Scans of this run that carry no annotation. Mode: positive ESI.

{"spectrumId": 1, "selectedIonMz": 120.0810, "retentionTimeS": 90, "data": [[119.6232, 6], [120.0809, 100], [120.1061, 13]]}

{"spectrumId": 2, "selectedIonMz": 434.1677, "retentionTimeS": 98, "data": [[127.0467, 2], [127.0885, 3], [159.0577, 2], [169.0968, 5], [201.0694, 4], [219.1373, 2], [235.0550, 1], [246.1415, 2], [272.1081, 10], [323.1556, 3], [416.1790, 3], [432.1857, 3], [432.2488, 2], [434.1642, 100]]}

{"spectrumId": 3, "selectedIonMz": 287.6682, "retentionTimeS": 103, "data": [[86.0989, 42], [141.1016, 28], [143.1180, 40], [159.0753, 21], [169.0965, 35], [171.1125, 15], [173.1241, 14], [175.1164, 37], [187.1433, 52], [189.1221, 14], [215.1402, 100], [216.1433, 16], [272.1595, 54], [286.1363, 13]]}

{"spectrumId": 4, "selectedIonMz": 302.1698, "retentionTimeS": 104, "data": [[84.0826, 23], [86.0990, 100], [129.0985, 25], [130.0878, 36], [143.1170, 21], [183.1143, 24], [185.0928, 44], [187.1089, 63], [197.1251, 23], [203.0969, 21], [215.1355, 55], [284.1726, 25], [292.1884, 25], [300.1886, 36]]}

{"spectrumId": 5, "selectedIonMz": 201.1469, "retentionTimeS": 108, "data": [[86.0972, 100], [106.0275, 5], [110.0746, 5], [115.0878, 5], [130.0948, 5], [156.9780, 6], [163.0575, 5], [175.1188, 25], [176.9675, 7], [177.1184, 5], [178.1062, 5], [179.0518, 5], [195.9768, 5], [201.1454, 38]]}

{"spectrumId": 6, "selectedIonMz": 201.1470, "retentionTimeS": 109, "data": [[84.0803, 8], [86.0980, 100], [114.0533, 9], [116.0672, 8], [138.1173, 6], [146.0577, 7], [156.0791, 7], [158.0915, 9], [159.0943, 7], [174.0124, 6], [175.1201, 55], [177.1239, 8], [180.0542, 8], [201.1452, 52]]}

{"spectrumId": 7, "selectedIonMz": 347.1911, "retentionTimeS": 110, "data": [[86.0967, 50], [105.0684, 24], [118.0881, 20], [136.0759, 43], [189.0860, 32], [201.1194, 32], [213.1582, 56], [216.0971, 100], [217.0817, 63], [229.1171, 28], [233.1505, 25], [243.1327, 28], [329.1935, 23], [345.1931, 45]]}

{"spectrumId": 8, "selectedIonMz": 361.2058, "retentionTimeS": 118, "data": [[86.0972, 71], [129.1022, 26], [185.1630, 24], [213.1319, 28], [213.1571, 54], [215.1370, 24], [242.1496, 36], [245.1063, 23], [343.1910, 43], [344.1825, 34], [351.6854, 22], [359.2433, 34], [359.2602, 36], [361.2063, 100]]}

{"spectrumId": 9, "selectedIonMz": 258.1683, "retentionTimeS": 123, "data": [[86.0983, 100], [129.1004, 14], [132.1044, 11], [138.0937, 7], [147.1127, 10], [175.1153, 16], [183.1112, 7], [189.1273, 10], [200.1242, 9], [211.1136, 9], [221.0813, 10], [225.0652, 6], [242.1512, 8], [258.1696, 34]]}

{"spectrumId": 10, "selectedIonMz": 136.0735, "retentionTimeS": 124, "data": [[84.0789, 8], [93.0734, 9], [104.0485, 8], [109.0663, 19], [130.0846, 10], [132.0448, 10], [133.0326, 39], [136.0731, 100]]}

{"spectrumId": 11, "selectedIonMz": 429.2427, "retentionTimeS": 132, "data": [[86.0978, 11], [118.0881, 6], [129.1015, 5], [136.0766, 10], [187.0690, 6], [197.0934, 11], [215.1366, 10], [216.1029, 6], [314.1735, 6], [316.1541, 15], [346.2007, 6], [412.2168, 7], [427.2540, 13], [429.2448, 100]]}

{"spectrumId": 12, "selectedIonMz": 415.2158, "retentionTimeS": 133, "data": [[84.0843, 15], [127.0869, 15], [136.0747, 13], [155.0841, 12], [175.1186, 10], [186.0909, 12], [187.1075, 15], [203.1012, 14], [215.1375, 10], [217.1178, 10], [229.1510, 20], [284.1252, 12], [413.2078, 10], [415.2166, 100]]}

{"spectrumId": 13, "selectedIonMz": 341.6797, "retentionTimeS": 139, "data": [[84.0809, 10], [86.0980, 84], [110.0737, 18], [129.1010, 13], [136.0784, 11], [171.1148, 13], [212.1034, 8], [229.1540, 16], [246.1449, 7], [267.1047, 8], [306.1162, 11], [324.1237, 9], [340.1757, 10], [341.6796, 100]]}

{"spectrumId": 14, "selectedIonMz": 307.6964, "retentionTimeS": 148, "data": [[84.0819, 36], [86.0976, 100], [120.0815, 78], [129.0990, 33], [143.1201, 29], [146.0579, 48], [147.1127, 42], [171.1118, 27], [192.0650, 38], [235.1611, 50], [244.1558, 25], [249.1607, 33], [255.1439, 27], [307.6966, 25]]}

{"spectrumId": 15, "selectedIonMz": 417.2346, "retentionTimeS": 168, "data": [[86.0979, 97], [116.0733, 32], [171.1108, 25], [173.1273, 27], [202.1080, 24], [203.1398, 31], [213.1593, 31], [215.1372, 58], [223.1067, 26], [227.1761, 31], [233.1519, 33], [273.1326, 26], [301.1351, 23], [417.2352, 100]]}

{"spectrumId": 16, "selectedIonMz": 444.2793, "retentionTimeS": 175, "data": [[86.0983, 100], [116.0717, 20], [175.1154, 29], [186.1203, 18], [187.1051, 17], [189.0862, 18], [200.1356, 24], [214.1190, 18], [228.1321, 20], [242.1473, 33], [313.1872, 28], [332.1326, 19], [442.2130, 24], [444.2787, 32]]}

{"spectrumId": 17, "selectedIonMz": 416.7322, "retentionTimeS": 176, "data": [[86.0984, 68], [120.0828, 26], [127.0859, 29], [129.1049, 22], [132.1023, 17], [143.1230, 20], [159.0882, 24], [159.1157, 22], [203.1408, 18], [229.1497, 30], [300.1657, 17], [333.1910, 21], [415.2053, 22], [416.7305, 100]]}

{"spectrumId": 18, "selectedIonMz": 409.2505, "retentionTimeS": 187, "data": [[86.0977, 25], [120.0808, 78], [136.0750, 42], [169.1302, 23], [197.1251, 18], [233.1636, 20], [243.1316, 25], [247.1439, 19], [249.1556, 21], [298.1972, 35], [298.7041, 18], [365.7306, 29], [407.2275, 22], [409.2476, 100]]}

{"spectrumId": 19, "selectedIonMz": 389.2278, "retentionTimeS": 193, "data": [[86.0981, 63], [120.0828, 71], [121.0788, 19], [129.1032, 27], [130.1037, 18], [132.1020, 27], [147.1138, 23], [159.0914, 33], [166.0853, 19], [191.1155, 80], [353.7097, 23], [371.1203, 20], [387.1856, 29], [389.2307, 100]]}

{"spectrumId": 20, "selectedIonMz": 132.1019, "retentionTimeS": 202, "data": [[86.0983, 98], [132.0998, 100]]}

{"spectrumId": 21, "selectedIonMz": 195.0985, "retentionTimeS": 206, "data": [[120.0823, 2], [135.0463, 6], [135.1179, 2], [143.0897, 3], [151.1088, 2], [177.0904, 4], [183.0691, 2], [192.0818, 3], [193.0383, 4], [195.0990, 100]]}

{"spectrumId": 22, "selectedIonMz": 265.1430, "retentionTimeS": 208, "data": [[105.0714, 14], [120.0821, 16], [137.0558, 16], [163.0525, 12], [163.0728, 39], [164.0837, 17], [177.0851, 30], [178.1023, 15], [180.0999, 16], [197.0867, 20], [219.1365, 100], [220.1415, 24], [229.1604, 13], [247.1700, 13]]}

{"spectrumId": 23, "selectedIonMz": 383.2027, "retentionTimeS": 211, "data": [[76.0068, 6], [86.0986, 6], [120.0810, 7], [121.0832, 6], [180.1035, 100], [243.1387, 8], [303.1717, 20], [305.1795, 5], [317.1793, 7], [330.1732, 7], [333.2065, 7], [365.2000, 8], [381.1859, 7], [383.2066, 11]]}

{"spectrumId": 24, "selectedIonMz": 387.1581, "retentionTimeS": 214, "data": [[120.0803, 16], [124.0774, 5], [134.0993, 9], [159.0970, 5], [173.1269, 5], [180.1016, 100], [181.1059, 14], [197.1311, 4], [201.0927, 7], [213.1526, 5], [303.1739, 4], [305.1897, 19], [385.1741, 7], [385.2195, 5]]}

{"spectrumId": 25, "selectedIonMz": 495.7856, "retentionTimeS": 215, "data": [[86.0989, 15], [110.0719, 10], [120.0793, 27], [129.1047, 11], [132.0995, 12], [141.1028, 13], [169.0990, 14], [187.1446, 44], [215.1381, 44], [269.1584, 13], [388.7193, 100], [389.2226, 56], [493.2235, 10], [493.2560, 11]]}

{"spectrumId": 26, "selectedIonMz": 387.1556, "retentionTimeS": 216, "data": [[86.0977, 10], [120.0808, 20], [126.0899, 16], [134.0980, 10], [180.1002, 100], [181.1040, 21], [229.1543, 11], [303.1619, 9], [305.1817, 43], [306.1838, 10], [367.2078, 11], [385.1516, 12], [385.2223, 32], [385.2660, 15]]}

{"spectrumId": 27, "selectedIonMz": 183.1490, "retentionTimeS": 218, "data": [[83.0866, 6], [85.0677, 7], [97.9704, 9], [115.9778, 7], [131.9714, 6], [141.9591, 8], [155.1051, 5], [155.9910, 5], [156.1371, 78], [159.9686, 15], [160.0548, 6], [165.0921, 8], [169.0650, 5], [183.1467, 100]]}

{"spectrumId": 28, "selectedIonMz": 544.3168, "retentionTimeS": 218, "data": [[86.0996, 14], [120.0803, 9], [136.0742, 15], [185.1282, 20], [215.1402, 18], [229.1544, 100], [230.1569, 22], [278.1051, 10], [360.1954, 21], [498.4747, 8], [507.4875, 8], [541.7887, 8], [542.3679, 9], [544.3099, 46]]}

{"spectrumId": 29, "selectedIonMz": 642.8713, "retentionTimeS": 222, "data": [[86.0994, 6], [136.0750, 6], [183.1475, 8], [195.0737, 6], [212.1037, 14], [215.1391, 8], [255.1417, 6], [294.1790, 7], [295.1389, 12], [296.1239, 7], [348.7254, 5], [391.1987, 6], [408.2229, 6], [642.8707, 100]]}

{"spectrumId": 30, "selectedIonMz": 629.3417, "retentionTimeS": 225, "data": [[86.0974, 29], [120.0829, 53], [136.0745, 28], [143.1196, 32], [171.1157, 27], [196.1338, 39], [216.1001, 28], [284.1382, 36], [333.1773, 45], [379.2061, 30], [387.2094, 30], [627.2719, 29], [627.3388, 52], [629.3505, 100]]}

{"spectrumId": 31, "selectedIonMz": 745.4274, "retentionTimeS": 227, "data": [[86.0974, 50], [120.0850, 31], [187.1101, 32], [231.1125, 68], [231.1399, 33], [248.1333, 37], [276.1325, 38], [372.2060, 33], [373.1629, 31], [389.2182, 100], [742.3475, 36], [742.4070, 52], [743.3965, 46], [743.9181, 31]]}

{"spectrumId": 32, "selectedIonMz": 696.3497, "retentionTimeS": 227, "data": [[120.0813, 18], [136.0782, 23], [159.1138, 34], [187.1122, 14], [213.1232, 25], [216.0921, 17], [331.1203, 17], [333.1794, 22], [692.8915, 19], [693.3611, 15], [694.0588, 19], [694.3234, 17], [694.3757, 20], [696.3440, 100]]}

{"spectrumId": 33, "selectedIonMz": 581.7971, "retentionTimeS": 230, "data": [[120.0825, 20], [189.0874, 13], [199.1105, 12], [205.1008, 12], [215.1388, 100], [216.0910, 12], [226.1187, 16], [229.1514, 26], [231.1071, 12], [240.1016, 12], [370.1905, 12], [454.2911, 12], [579.3106, 33], [581.8018, 36]]}

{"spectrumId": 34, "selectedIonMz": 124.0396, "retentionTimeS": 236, "data": [[113.9629, 4], [124.0396, 100]]}

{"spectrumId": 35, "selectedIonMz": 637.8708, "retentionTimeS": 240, "data": [[86.0976, 34], [199.1076, 22], [199.1764, 23], [203.1245, 26], [213.1248, 27], [215.1361, 23], [227.1736, 29], [286.1438, 26], [326.2470, 30], [635.3301, 63], [635.8252, 28], [635.8638, 28], [636.3382, 29], [637.8675, 100]]}

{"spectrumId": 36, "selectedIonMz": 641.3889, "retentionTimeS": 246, "data": [[86.0985, 37], [159.0916, 22], [184.1168, 21], [185.1611, 28], [244.1664, 29], [247.1176, 24], [367.1672, 27], [377.1780, 22], [535.3536, 25], [542.2519, 36], [611.8281, 21], [636.2991, 24], [639.2801, 43], [641.3907, 100]]}

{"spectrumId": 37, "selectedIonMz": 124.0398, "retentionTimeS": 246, "data": [[83.0633, 8], [84.9618, 5], [124.0411, 100]]}

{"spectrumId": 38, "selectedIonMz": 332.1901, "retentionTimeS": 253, "data": [[99.0796, 40], [135.0818, 42], [155.0840, 32], [183.1227, 41], [189.1157, 38], [209.1523, 37], [211.1102, 100], [255.1557, 43], [267.1730, 51], [285.1840, 66], [287.2044, 28], [312.1714, 30], [313.1781, 46], [315.1920, 40]]}

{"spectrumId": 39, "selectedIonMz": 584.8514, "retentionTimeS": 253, "data": [[86.0986, 21], [175.1161, 11], [199.1806, 13], [201.1250, 10], [217.1376, 13], [227.1705, 21], [229.1123, 9], [229.1539, 19], [343.1688, 45], [528.3060, 10], [561.1369, 10], [581.3546, 13], [582.3769, 14], [584.8516, 100]]}

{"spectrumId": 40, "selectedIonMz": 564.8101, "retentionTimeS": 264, "data": [[86.0982, 19], [120.0816, 100], [147.1147, 17], [177.1017, 17], [233.1623, 23], [240.0987, 12], [261.1599, 43], [393.2030, 13], [411.2244, 10], [431.3105, 11], [462.1935, 13], [545.2048, 14], [563.2748, 11], [564.8101, 79]]}

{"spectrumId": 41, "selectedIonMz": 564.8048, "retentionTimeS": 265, "data": [[86.0979, 30], [120.0822, 93], [177.1012, 23], [187.0749, 14], [209.1194, 18], [229.1527, 13], [233.1629, 36], [261.1596, 27], [411.2142, 22], [465.2466, 21], [545.2132, 37], [561.3375, 15], [562.3528, 18], [564.8067, 100]]}

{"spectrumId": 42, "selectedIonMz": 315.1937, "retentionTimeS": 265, "data": [[145.1002, 22], [146.0300, 14], [189.0664, 16], [195.1399, 13], [197.0940, 15], [241.1892, 15], [251.1524, 15], [267.1759, 100], [268.1785, 19], [269.1921, 16], [270.1888, 17], [271.2061, 15], [313.1811, 35], [315.1976, 51]]}

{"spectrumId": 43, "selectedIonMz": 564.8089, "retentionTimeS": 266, "data": [[86.0946, 30], [120.0801, 25], [215.1332, 25], [233.1635, 53], [261.1534, 22], [411.2034, 26], [429.2398, 47], [447.2448, 23], [527.2033, 36], [545.2106, 46], [562.3119, 36], [563.2697, 26], [563.2921, 27], [564.8100, 100]]}

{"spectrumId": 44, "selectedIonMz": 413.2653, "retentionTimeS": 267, "data": [[93.0698, 8], [101.0614, 15], [168.1376, 22], [196.1336, 19], [199.1427, 8], [209.1323, 11], [335.2119, 12], [373.2012, 12], [375.2079, 8], [377.2794, 11], [393.1002, 9], [411.1957, 9], [411.2279, 12], [413.2631, 100]]}

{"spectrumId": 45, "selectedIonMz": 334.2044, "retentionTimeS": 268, "data": [[95.0833, 30], [179.0427, 36], [211.0685, 30], [219.1376, 39], [242.1959, 31], [251.1846, 31], [269.1859, 74], [270.1808, 27], [286.1880, 29], [289.2210, 42], [299.1949, 27], [314.1731, 100], [332.1870, 27], [334.2034, 26]]}

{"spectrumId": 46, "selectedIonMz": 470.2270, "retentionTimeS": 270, "data": [[133.0362, 7], [133.1020, 4], [163.0912, 5], [318.1503, 6], [345.1445, 100], [346.1466, 11], [347.1682, 5], [387.9527, 5], [422.3190, 5], [429.2556, 4], [442.2294, 5], [467.2736, 7], [467.2992, 4], [470.2310, 38]]}

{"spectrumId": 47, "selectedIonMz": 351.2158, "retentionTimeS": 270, "data": [[133.1007, 37], [148.1200, 24], [239.1777, 26], [255.1740, 34], [257.1884, 25], [271.1735, 36], [285.1813, 54], [287.1987, 26], [303.1998, 33], [331.1808, 39], [333.1563, 31], [333.2062, 39], [349.1945, 30], [351.2203, 100]]}

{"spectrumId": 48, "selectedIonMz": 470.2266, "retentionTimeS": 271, "data": [[81.0694, 10], [159.1138, 16], [201.1609, 10], [244.1727, 12], [247.1428, 10], [249.1579, 10], [345.1073, 16], [345.1405, 100], [413.2955, 13], [429.2623, 14], [430.2808, 14], [467.2195, 14], [468.2425, 12], [470.2265, 40]]}

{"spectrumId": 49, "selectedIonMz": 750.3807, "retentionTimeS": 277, "data": [[120.0807, 34], [132.0789, 20], [159.0894, 49], [187.0974, 19], [201.1252, 21], [263.0990, 32], [301.1531, 28], [318.1825, 50], [320.1286, 37], [353.2538, 42], [387.1992, 26], [747.0870, 29], [748.4044, 30], [750.3732, 100]]}

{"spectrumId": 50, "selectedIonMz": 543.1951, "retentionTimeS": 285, "data": [[267.0806, 16], [395.4534, 15], [407.1759, 15], [425.1783, 15], [427.2177, 38], [443.1808, 13], [445.2226, 45], [446.2270, 18], [463.2350, 21], [507.5002, 16], [525.1818, 25], [527.1937, 17], [541.1664, 14], [543.1931, 100]]}

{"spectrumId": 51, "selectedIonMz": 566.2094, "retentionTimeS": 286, "data": [[393.2069, 16], [409.2014, 19], [411.2181, 30], [427.2150, 46], [429.2281, 21], [445.2253, 64], [447.2423, 22], [463.2402, 16], [525.1859, 27], [527.1981, 56], [543.1891, 95], [544.1980, 26], [545.2071, 100], [546.2065, 19]]}

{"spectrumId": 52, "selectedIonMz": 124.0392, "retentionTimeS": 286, "data": [[123.0575, 5], [123.0774, 5], [123.1178, 7], [124.0396, 100], [124.0853, 24]]}

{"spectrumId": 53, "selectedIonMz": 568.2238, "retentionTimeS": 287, "data": [[393.2107, 15], [411.2210, 42], [412.2269, 10], [429.2339, 26], [430.2335, 8], [445.2257, 12], [447.2376, 17], [465.2485, 10], [509.1898, 8], [527.1981, 61], [528.2021, 16], [543.1934, 25], [545.2090, 100], [546.2079, 23]]}

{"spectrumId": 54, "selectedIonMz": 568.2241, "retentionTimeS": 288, "data": [[355.2597, 10], [393.2109, 11], [411.2213, 32], [412.2273, 11], [429.2286, 24], [447.2381, 13], [465.2544, 8], [509.1920, 11], [527.1989, 67], [528.2070, 11], [543.1938, 11], [545.2101, 100], [546.2142, 21], [547.2125, 12]]}

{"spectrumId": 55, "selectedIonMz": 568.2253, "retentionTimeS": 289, "data": [[393.2096, 18], [394.2132, 7], [411.2195, 49], [412.2239, 12], [429.2305, 26], [430.2356, 7], [447.2436, 24], [465.2508, 11], [509.1872, 8], [527.1960, 66], [528.2009, 13], [545.2092, 100], [546.2163, 11], [547.2107, 10]]}

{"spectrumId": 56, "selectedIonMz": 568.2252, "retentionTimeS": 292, "data": [[393.2082, 17], [394.2087, 9], [411.2188, 46], [412.2206, 18], [429.2310, 26], [430.2359, 9], [447.2422, 24], [448.2451, 8], [465.2508, 11], [509.1898, 11], [527.1992, 75], [528.2028, 19], [545.2086, 100], [546.2127, 19]]}

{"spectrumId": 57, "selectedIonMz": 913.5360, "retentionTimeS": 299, "data": [[353.2476, 25], [355.2626, 89], [356.2634, 24], [371.2578, 39], [373.2718, 100], [374.2768, 21], [389.2718, 29], [391.2907, 12], [407.2784, 16], [408.3103, 36], [409.3112, 12], [413.2664, 55], [414.2685, 14], [506.2788, 37]]}

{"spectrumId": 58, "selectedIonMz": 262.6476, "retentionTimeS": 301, "data": [[83.0881, 56], [154.0763, 63], [169.0760, 37], [170.0739, 50], [178.0822, 33], [197.0804, 33], [222.1064, 34], [223.1171, 96], [224.1229, 81], [232.1159, 44], [233.1306, 100], [241.1076, 33], [243.2183, 49], [254.1469, 67]]}

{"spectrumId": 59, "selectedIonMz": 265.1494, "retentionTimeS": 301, "data": [[107.0837, 23], [174.1018, 23], [176.0779, 28], [185.0504, 21], [203.1003, 26], [206.1137, 25], [215.1185, 65], [224.1253, 100], [233.1296, 71], [242.1379, 34], [251.1423, 22], [254.1451, 59], [260.1399, 25], [263.1497, 32]]}

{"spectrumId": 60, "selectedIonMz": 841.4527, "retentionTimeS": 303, "data": [[86.0981, 18], [136.0764, 37], [187.1441, 26], [233.1280, 28], [237.1207, 24], [247.1072, 21], [261.1227, 23], [265.1155, 26], [355.2598, 26], [360.1919, 41], [431.2747, 94], [432.2773, 17], [492.2858, 17], [841.4495, 100]]}

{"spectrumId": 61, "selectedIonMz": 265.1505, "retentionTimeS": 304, "data": [[109.0993, 13], [171.0706, 16], [179.0772, 12], [196.0970, 12], [204.1081, 18], [215.1213, 20], [224.1261, 32], [233.1295, 100], [233.1621, 12], [240.1208, 13], [242.1343, 12], [251.1415, 14], [254.1433, 39], [263.1462, 29]]}

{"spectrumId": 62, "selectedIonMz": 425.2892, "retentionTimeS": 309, "data": [[95.0866, 18], [199.1507, 16], [351.2272, 23], [353.2472, 100], [354.2488, 22], [355.2637, 35], [369.2445, 23], [371.2540, 61], [372.2594, 17], [373.2771, 32], [387.2520, 79], [388.2521, 18], [389.2652, 28], [410.1868, 15]]}

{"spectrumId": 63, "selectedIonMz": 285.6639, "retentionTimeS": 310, "data": [[176.0805, 12], [191.1007, 21], [206.1150, 21], [215.1174, 45], [224.1251, 47], [233.1298, 61], [242.1336, 65], [245.1395, 12], [251.1378, 53], [254.1492, 11], [260.1458, 100], [263.1508, 24], [272.1545, 74], [274.1585, 20]]}

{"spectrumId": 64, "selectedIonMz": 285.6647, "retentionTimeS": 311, "data": [[184.0962, 21], [206.1131, 45], [215.1211, 97], [217.0705, 22], [224.1249, 96], [233.1298, 90], [242.1324, 69], [243.1354, 19], [251.1383, 58], [254.1526, 27], [260.1455, 100], [263.1481, 23], [272.1572, 92], [274.1613, 43]]}

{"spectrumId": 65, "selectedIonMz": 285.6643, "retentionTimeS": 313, "data": [[135.1195, 15], [206.1157, 19], [215.1180, 28], [224.1234, 100], [233.1327, 37], [242.1354, 52], [245.1419, 18], [251.1406, 31], [254.1467, 20], [260.1426, 46], [263.1485, 25], [272.1136, 17], [272.1551, 88], [274.1538, 19]]}

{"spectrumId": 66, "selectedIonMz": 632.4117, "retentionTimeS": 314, "data": [[315.1922, 22], [337.2494, 14], [355.2618, 100], [356.2679, 35], [373.2726, 83], [374.2790, 19], [411.2142, 38], [429.2297, 33], [447.2377, 31], [463.2393, 20], [465.2511, 52], [605.4050, 15], [623.4156, 15], [632.4128, 89]]}

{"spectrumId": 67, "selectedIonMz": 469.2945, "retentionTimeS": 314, "data": [[337.2516, 18], [355.2612, 66], [373.2794, 21], [410.2578, 41], [411.2165, 43], [412.2883, 18], [419.2616, 36], [429.2297, 43], [437.2759, 25], [446.2772, 23], [447.2395, 100], [448.2478, 19], [465.2502, 65], [466.2569, 20]]}

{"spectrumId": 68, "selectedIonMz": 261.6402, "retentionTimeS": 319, "data": [[153.0262, 10], [170.0807, 10], [170.1137, 9], [186.0748, 10], [189.0580, 9], [197.1325, 11], [210.1045, 8], [214.0932, 15], [223.1198, 45], [232.1226, 72], [241.1280, 100], [241.1642, 14], [248.7838, 10], [250.1324, 46]]}

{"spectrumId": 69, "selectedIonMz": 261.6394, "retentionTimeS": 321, "data": [[122.0062, 10], [134.1134, 10], [135.1210, 10], [143.0566, 9], [167.0784, 19], [176.0790, 12], [189.0768, 9], [197.0926, 12], [200.1080, 10], [223.0738, 9], [223.1175, 16], [232.1221, 48], [241.1268, 100], [250.1295, 27]]}

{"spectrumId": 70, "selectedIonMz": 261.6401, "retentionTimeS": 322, "data": [[145.0904, 7], [182.0984, 14], [189.0454, 9], [193.0376, 8], [203.1121, 8], [205.1055, 9], [214.1166, 7], [217.0755, 7], [223.1125, 30], [232.0856, 8], [232.1228, 34], [241.1270, 100], [250.1300, 56], [259.1351, 11]]}

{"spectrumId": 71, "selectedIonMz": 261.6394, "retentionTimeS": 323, "data": [[98.0379, 14], [155.0543, 11], [185.0790, 11], [187.0785, 11], [193.0829, 11], [214.1092, 16], [215.1176, 12], [223.1160, 52], [232.1200, 27], [241.1292, 100], [242.1368, 12], [246.9811, 11], [250.1051, 11], [250.1307, 14]]}

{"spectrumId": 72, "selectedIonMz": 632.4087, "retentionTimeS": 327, "data": [[355.2643, 55], [356.2681, 10], [391.2789, 13], [411.2228, 11], [429.2356, 25], [445.2300, 12], [447.2417, 26], [465.2538, 22], [481.2398, 14], [605.3937, 17], [605.8948, 14], [622.3978, 12], [630.4069, 13], [632.4121, 100]]}

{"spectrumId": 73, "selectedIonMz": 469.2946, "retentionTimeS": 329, "data": [[355.2641, 23], [429.2276, 26], [429.2629, 15], [430.2320, 10], [431.2787, 29], [436.2707, 9], [437.2756, 37], [437.7770, 11], [446.2800, 100], [446.7747, 26], [447.2420, 46], [448.2437, 18], [448.7731, 10], [465.2507, 19]]}

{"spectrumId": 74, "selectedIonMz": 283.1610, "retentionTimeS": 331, "data": [[163.0719, 13], [203.1009, 9], [205.1245, 10], [206.1135, 15], [215.0714, 10], [215.1193, 31], [223.1183, 14], [224.1241, 100], [233.1321, 34], [241.1252, 10], [242.1359, 19], [254.1346, 12], [274.1547, 11], [283.1608, 12]]}

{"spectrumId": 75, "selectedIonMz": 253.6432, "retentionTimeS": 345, "data": [[95.0875, 21], [105.0707, 28], [123.1140, 15], [177.0840, 19], [191.0989, 18], [197.1035, 18], [208.8319, 17], [215.0537, 16], [224.1237, 62], [230.1026, 19], [233.1310, 100], [242.1356, 42], [245.1369, 26], [251.1398, 41]]}

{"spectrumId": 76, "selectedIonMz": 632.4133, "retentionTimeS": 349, "data": [[355.2623, 100], [356.2667, 22], [373.2735, 37], [411.2216, 24], [429.2321, 19], [447.2411, 37], [448.2452, 12], [465.2518, 61], [466.2550, 16], [483.2622, 10], [614.4061, 10], [623.4105, 31], [623.9068, 14], [632.4133, 73]]}

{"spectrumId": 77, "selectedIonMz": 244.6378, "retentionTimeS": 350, "data": [[107.0871, 3], [215.1188, 6], [224.1219, 21], [225.1268, 4], [233.1286, 67], [242.1345, 100], [243.1370, 11]]}

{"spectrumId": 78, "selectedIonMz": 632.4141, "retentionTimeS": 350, "data": [[355.2625, 100], [356.2650, 25], [373.2747, 26], [374.2744, 11], [393.2089, 10], [411.2202, 15], [429.2269, 18], [447.2419, 27], [465.2505, 54], [466.2558, 17], [483.2600, 9], [623.4161, 12], [623.9110, 12], [632.4119, 50]]}

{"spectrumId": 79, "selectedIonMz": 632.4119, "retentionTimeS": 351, "data": [[355.2613, 100], [356.2689, 34], [373.2710, 39], [374.2773, 13], [411.2203, 25], [429.2316, 37], [430.2355, 13], [447.2425, 49], [448.2456, 13], [465.2502, 79], [614.4153, 12], [623.4048, 21], [623.9128, 28], [632.4135, 73]]}

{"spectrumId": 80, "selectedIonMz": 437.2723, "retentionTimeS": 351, "data": [[333.1233, 7], [355.2617, 100], [356.2646, 39], [362.1501, 8], [391.7238, 7], [407.1671, 9], [409.1766, 22], [411.2170, 9], [417.3014, 7], [419.2674, 7], [427.1936, 17], [428.2032, 7], [428.2681, 10], [437.2764, 15]]}

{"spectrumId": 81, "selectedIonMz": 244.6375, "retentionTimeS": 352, "data": [[147.1189, 4], [160.0633, 4], [169.0744, 9], [170.0772, 14], [179.0818, 4], [195.0651, 4], [197.1044, 8], [206.1140, 8], [215.1173, 13], [224.1242, 62], [233.1304, 74], [234.1352, 5], [242.1352, 100], [243.1349, 5]]}

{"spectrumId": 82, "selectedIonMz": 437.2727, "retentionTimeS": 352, "data": [[171.1156, 11], [323.1089, 11], [355.2618, 100], [356.2591, 25], [373.2726, 21], [382.7242, 11], [391.2200, 21], [403.2558, 11], [409.1796, 42], [422.7747, 17], [427.2033, 21], [428.2203, 13], [429.2768, 14], [437.2706, 12]]}

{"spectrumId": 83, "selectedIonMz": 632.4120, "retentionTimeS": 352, "data": [[355.2635, 100], [356.2639, 31], [373.2709, 26], [374.2738, 12], [393.2094, 12], [411.2166, 18], [412.2267, 12], [429.2274, 15], [447.2390, 43], [465.2514, 88], [466.2554, 21], [623.4041, 31], [623.9100, 21], [632.4122, 61]]}

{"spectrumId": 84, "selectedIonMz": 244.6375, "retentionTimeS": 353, "data": [[81.0698, 3], [107.0862, 5], [170.0794, 4], [197.1017, 4], [215.1183, 4], [224.1251, 36], [233.1295, 60], [234.1308, 3], [242.1342, 100], [243.1339, 5]]}

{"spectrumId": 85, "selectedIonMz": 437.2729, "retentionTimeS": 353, "data": [[145.0984, 18], [199.1521, 18], [201.1602, 19], [285.1866, 18], [335.1901, 17], [353.1971, 30], [355.2620, 100], [356.2624, 27], [357.2755, 17], [409.1743, 21], [411.2153, 22], [413.2254, 18], [435.2359, 15], [435.2821, 23]]}

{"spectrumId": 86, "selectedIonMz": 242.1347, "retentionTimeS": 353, "data": [[145.0578, 6], [149.1313, 11], [157.0683, 10], [170.0749, 10], [177.0431, 6], [196.0933, 10], [197.1032, 7], [211.1139, 9], [212.1053, 7], [215.1201, 17], [224.1255, 27], [229.0709, 9], [233.1272, 100], [242.1354, 78]]}

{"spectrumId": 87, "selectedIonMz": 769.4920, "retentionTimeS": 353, "data": [[131.0865, 5], [185.1293, 5], [227.1374, 4], [259.1709, 6], [279.2314, 43], [313.2110, 5], [337.2556, 5], [355.2617, 100], [356.2643, 36], [357.2810, 5], [363.2128, 6], [373.2742, 84], [374.2753, 20], [769.4852, 5]]}

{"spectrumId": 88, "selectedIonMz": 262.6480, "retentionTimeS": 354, "data": [[95.0857, 9], [131.0840, 7], [142.1101, 6], [174.1371, 5], [183.1112, 7], [191.0989, 12], [196.7967, 9], [224.1241, 59], [224.7977, 7], [233.1278, 52], [242.1361, 100], [245.0839, 6], [254.1306, 5], [261.1354, 5]]}

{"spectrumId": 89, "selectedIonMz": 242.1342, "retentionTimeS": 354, "data": [[105.0746, 5], [113.0627, 4], [147.1160, 9], [161.0725, 5], [162.0664, 4], [196.0999, 6], [206.1080, 8], [215.1210, 20], [219.0835, 4], [224.1238, 46], [233.0569, 7], [233.1313, 92], [234.8513, 4], [242.1343, 100]]}

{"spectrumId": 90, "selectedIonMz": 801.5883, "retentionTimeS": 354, "data": [[207.1376, 3], [211.1457, 5], [245.1535, 3], [319.2432, 4], [337.2528, 17], [355.2628, 98], [356.2645, 20], [357.2719, 5], [373.2078, 3], [373.2724, 100], [374.2748, 21], [391.2814, 13], [393.2139, 3], [465.2576, 3]]}

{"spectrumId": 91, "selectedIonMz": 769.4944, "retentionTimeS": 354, "data": [[193.1195, 4], [227.1745, 10], [245.1513, 5], [279.2302, 29], [280.2366, 7], [355.2632, 100], [356.2701, 29], [357.2745, 4], [359.2307, 5], [361.2335, 6], [373.2704, 75], [374.2769, 19], [391.2835, 8], [409.2905, 5]]}

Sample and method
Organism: Mus musculus
Mass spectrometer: maXis
Study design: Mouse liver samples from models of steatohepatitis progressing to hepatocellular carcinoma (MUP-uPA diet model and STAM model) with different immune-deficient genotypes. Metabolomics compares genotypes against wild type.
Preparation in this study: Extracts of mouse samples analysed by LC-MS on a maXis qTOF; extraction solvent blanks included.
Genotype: Pigr knockout
Model: STAM
Data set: Steatohepatitis progresses to cancer via immunosuppression of HCC
Keywords: HCC, NAFLD, NASH
